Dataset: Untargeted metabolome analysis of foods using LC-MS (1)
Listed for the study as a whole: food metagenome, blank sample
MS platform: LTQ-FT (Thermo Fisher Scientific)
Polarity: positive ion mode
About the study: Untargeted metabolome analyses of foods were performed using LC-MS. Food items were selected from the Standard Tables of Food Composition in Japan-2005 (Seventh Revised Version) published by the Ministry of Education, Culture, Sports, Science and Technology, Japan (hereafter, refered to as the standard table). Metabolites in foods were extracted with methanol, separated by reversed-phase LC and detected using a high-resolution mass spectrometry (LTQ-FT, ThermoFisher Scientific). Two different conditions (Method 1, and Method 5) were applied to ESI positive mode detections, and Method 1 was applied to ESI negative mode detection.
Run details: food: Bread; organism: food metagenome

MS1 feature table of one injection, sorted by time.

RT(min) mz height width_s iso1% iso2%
94.81 625.519 1.3e4 262 - -
94.81 1006.635 8.6e3 85 37 -
94.86 590.427 1.8e4 43 34 -
94.86 642.491 8.7e3 31 - -
94.92 988.623 1.2e4 95 - -
95.00 629.477 9.1e3 32 - -
95.00 955.596 9.0e3 25 - -
95.06 341.259 1.6e4 28 - -
95.06 989.612 1.4e4 56 74 -
95.11 984.650 2.5e4 53 58 28
95.11 546.400 1.3e4 47 52 -
95.11 716.583 1.1e4 97 - -
95.11 769.555 9.4e3 61 - -
95.11 607.496 9.1e3 34 - -
95.17 701.371 2.3e4 29 - -
95.17 710.432 1.4e4 16 - -
95.17 323.258 1.2e4 26 - -
95.17 363.251 9.8e3 31 - -
95.22 358.295 4.3e4 26 21 -
95.22 696.418 4.1e4 31 33 -
95.22 387.310 2.5e4 26 33 -
95.22 661.383 1.3e4 31 - -
95.22 372.311 1.3e4 13 - -
95.22 533.360 9.1e3 20 - -
95.28 440.268 8.6e3 253 - -
95.34 283.263 2.1e4 193 - -
95.34 702.370 9.6e3 29 - -
95.34 765.526 9.0e3 56 - -
95.39 702.572 1.1e4 264 - -
95.39 1222.907 8.4e3 39 - -
95.44 408.277 8.3e3 297 - -
95.44 502.374 8.0e3 46 - -
95.48 808.586 7.3e4 433 - -
95.48 303.253 1.6e4 25 - -
95.48 843.094 1.1e4 135 - -
95.53 826.515 3.1e4 32 - -
95.53 831.476 1.2e4 42 - -
95.53 467.372 8.5e3 25 - -
95.53 1222.929 8.4e3 45 - -
95.53 614.735 8.2e3 50 - -
95.59 827.514 5.5e4 22 47 -
95.59 420.296 3.6e4 25 18 -
95.59 425.251 3.1e4 22 26 -
95.59 822.554 1.4e4 19 - -
95.59 1190.822 1.0e4 36 - -
95.59 711.524 1.0e4 15 - -
95.59 750.202 8.1e3 67 - -
95.64 353.269 4.5e4 26 21 -
95.64 697.543 2.0e4 22 43 -
95.64 1127.832 1.5e4 18 - -
95.64 989.622 1.0e4 32 - -
95.64 860.546 9.7e3 162 - -
95.64 944.586 7.9e3 13 - -
95.70 781.552 1.8e4 272 - -
95.70 647.543 1.5e4 26 49 -
95.70 810.611 1.2e4 122 - -
95.70 953.581 1.1e4 26 59 -
95.76 701.561 2.1e4 406 - -
95.76 962.238 1.3e4 180 - -
95.82 809.593 3.6e4 399 - -
95.87 1084.658 1.0e4 22 63 -
95.87 656.507 9.6e3 28 - -
95.87 852.546 9.2e3 35 - -
95.91 761.397 2.4e4 35 44 -
95.91 601.357 1.5e4 28 - -
95.91 561.363 1.1e4 25 - -
95.91 507.368 9.8e3 18 - -
95.91 773.598 9.7e3 25 - -
95.96 596.401 2.1e4 31 32 -
95.96 642.495 1.9e4 28 32 -
95.96 817.364 1.1e4 36 - -
96.00 796.433 6.2e4 35 41 13
96.00 801.388 3.0e4 39 47 -
96.00 1016.865 1.3e4 192 - -
96.00 1084.674 1.2e4 19 - -
96.00 546.367 1.0e4 23 - -
96.00 610.424 8.6e3 19 - -
96.06 1040.633 2.3e4 42 70 23
96.06 341.251 1.1e4 88 - -
96.12 299.258 1.1e4 79 - -
96.12 1094.852 1.1e4 161 - -
96.12 890.549 9.2e3 63 - -
96.17 764.959 8.7e3 54 - -
96.23 573.492 1.1e4 238 - -
96.23 1124.101 7.9e3 61 - -
96.29 563.833 1.2e4 108 - -
96.29 560.319 9.2e3 162 - -
96.35 473.326 4.7e4 28 32 -
96.35 359.261 2.6e4 417 - -
96.35 522.377 2.1e4 28 28 -
96.35 717.594 1.2e4 367 - -
96.35 298.274 1.2e4 31 - -
96.40 491.337 5.3e4 24 28 -
96.45 268.227 5.7e4 28 18 -
96.45 996.606 5.3e4 42 64 27
96.45 209.190 1.4e4 32 - -
96.45 1010.674 9.4e3 58 - -
96.51 366.300 1.4e4 24 - -
96.51 394.613 9.6e3 48 - -
96.57 278.248 8.9e3 17 - -
